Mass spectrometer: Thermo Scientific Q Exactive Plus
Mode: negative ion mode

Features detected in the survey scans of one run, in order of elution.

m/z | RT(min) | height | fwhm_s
398.886 | 18.07 | 2.4e5 | 2
810.574 | 18.07 | 2.3e5 | 4
393.894 | 18.07 | 1.8e5 | 5
155.874 | 18.07 | 1.5e5 | 3
137.036 | 18.07 | 1.4e5 | 4
325.906 | 18.07 | 1.3e5 | 5
242.944 | 18.07 | 1.3e5 | 3
923.559 | 18.07 | 1.1e5 | 2
824.589 | 18.07 | 9.3e4 | 5
310.931 | 18.07 | 8.5e4 | 2
146.923 | 18.08 | 9.0e5 | 2
260.916 | 18.08 | 5.1e5 | 3
136.863 | 18.08 | 4.5e5 | 4
189.932 | 18.08 | 4.5e5 | 5
174.956 | 18.08 | 4.2e5 | 7
148.919 | 18.08 | 3.1e5 | 6
362.876 | 18.08 | 3.1e5 | 5
394.891 | 18.08 | 2.7e5 | 3
326.903 | 18.08 | 2.3e5 | 3
258.916 | 18.08 | 2.3e5 | 17
262.912 | 18.08 | 2.2e5 | 3
145.942 | 18.08 | 2.2e5 | 5
621.437 | 18.08 | 1.8e5 | 7
158.979 | 18.08 | 1.8e5 | 3
257.919 | 18.08 | 1.5e5 | 3
89.926 | 18.08 | 1.2e5 | 7
148.939 | 18.08 | 1.2e5 | 5
102.933 | 18.08 | 9.8e4 | 4
90.934 | 18.10 | 2.7e5 | 7
390.870 | 18.10 | 2.2e5 | 12
340.860 | 18.10 | 1.7e5 | 3
102.949 | 18.10 | 1.4e5 | 22
136.910 | 18.10 | 1.2e5 | 8
179.903 | 18.10 | 8.2e4 | 5
180.900 | 18.11 | 2.6e5 | 10
128.878 | 18.11 | 2.4e5 | 5
182.900 | 18.11 | 1.2e5 | 4
170.833 | 18.11 | 1.0e5 | 5
215.869 | 18.12 | 1.1e6 | 7
209.834 | 18.12 | 7.9e5 | 3
217.866 | 18.12 | 7.2e5 | 5
125.873 | 18.12 | 6.6e5 | 4
127.870 | 18.12 | 4.3e5 | 4
170.871 | 18.12 | 3.9e5 | 5
158.847 | 18.12 | 2.6e5 | 3
172.868 | 18.12 | 2.6e5 | 5
136.895 | 18.12 | 2.5e5 | 4
221.903 | 18.12 | 1.8e5 | 3
169.834 | 18.12 | 1.1e5 | 4
219.863 | 18.12 | 9.8e4 | 5
126.881 | 18.14 | 3.8e5 | 5
254.880 | 18.14 | 2.4e5 | 9
165.892 | 18.14 | 1.6e5 | 6
167.889 | 18.14 | 1.1e5 | 7
187.861 | 18.15 | 4.6e5 | 5
189.858 | 18.15 | 3.0e5 | 4
256.877 | 18.15 | 1.5e5 | 8
141.868 | 18.15 | 9.6e4 | 4
146.966 | 18.17 | 1.0e6 | 5
101.981 | 18.17 | 3.3e5 | 13
129.976 | 18.17 | 2.4e5 | 38
168.987 | 18.17 | 1.6e5 | 17
197.890 | 18.17 | 1.3e5 | 12
264.908 | 18.20 | 1.0e5 | 15
225.898 | 18.22 | 2.6e5 | 24
212.937 | 18.22 | 1.5e5 | 15
146.939 | 18.23 | 6.6e5 | 22
183.934 | 18.23 | 8.8e4 | 21
117.929 | 18.23 | 3.9e5 | 25
185.950 | 18.23 | 8.7e4 | 15
206.973 | 18.25 | 3.0e5 | 19
114.934 | 18.25 | 1.7e5 | 26
227.895 | 18.25 | 9.4e4 | 20
146.966 | 18.26 | 8.0e5 | 4
89.024 | 18.29 | 9.4e5 | 16
89.025 | 18.33 | 9.8e5 | 2
146.966 | 18.40 | 8.7e5 | 8
89.024 | 18.43 | 1.0e6 | 4
146.966 | 18.44 | 9.3e5 | 4
89.024 | 18.53 | 1.1e6 | 6
89.024 | 18.60 | 1.1e6 | 5
101.024 | 18.64 | 2.3e5 | 33
146.966 | 18.68 | 7.9e5 | 9
89.024 | 18.75 | 1.1e6 | 3
121.030 | 18.81 | 1.6e5 | 41
146.966 | 18.82 | 6.9e5 | 8
112.986 | 18.91 | 9.1e5 | 21
146.966 | 18.96 | 6.4e5 | 4
146.966 | 19.10 | 5.7e5 | 4
146.966 | 19.13 | 5.3e5 | 3
146.966 | 19.17 | 4.9e5 | 6
96.960 | 19.23 | 1.7e5 | 14
121.030 | 19.29 | 1.7e5 | 29
146.966 | 19.36 | 4.3e5 | 6
96.970 | 19.38 | 2.1e5 | 86
146.966 | 19.44 | 4.0e5 | 6
91.004 | 19.48 | 1.4e5 | 99
88.988 | 19.51 | 2.3e5 | 13
96.960 | 19.54 | 1.5e5 | 16
146.966 | 19.55 | 3.6e5 | 16
88.988 | 19.55 | 2.4e5 | 3
88.988 | 19.62 | 3.0e5 | 4
88.988 | 19.70 | 3.1e5 | 4
96.960 | 19.74 | 1.3e5 | 4
96.960 | 19.82 | 1.4e5 | 7
146.966 | 19.84 | 2.9e5 | 7
88.988 | 19.92 | 3.8e5 | 13
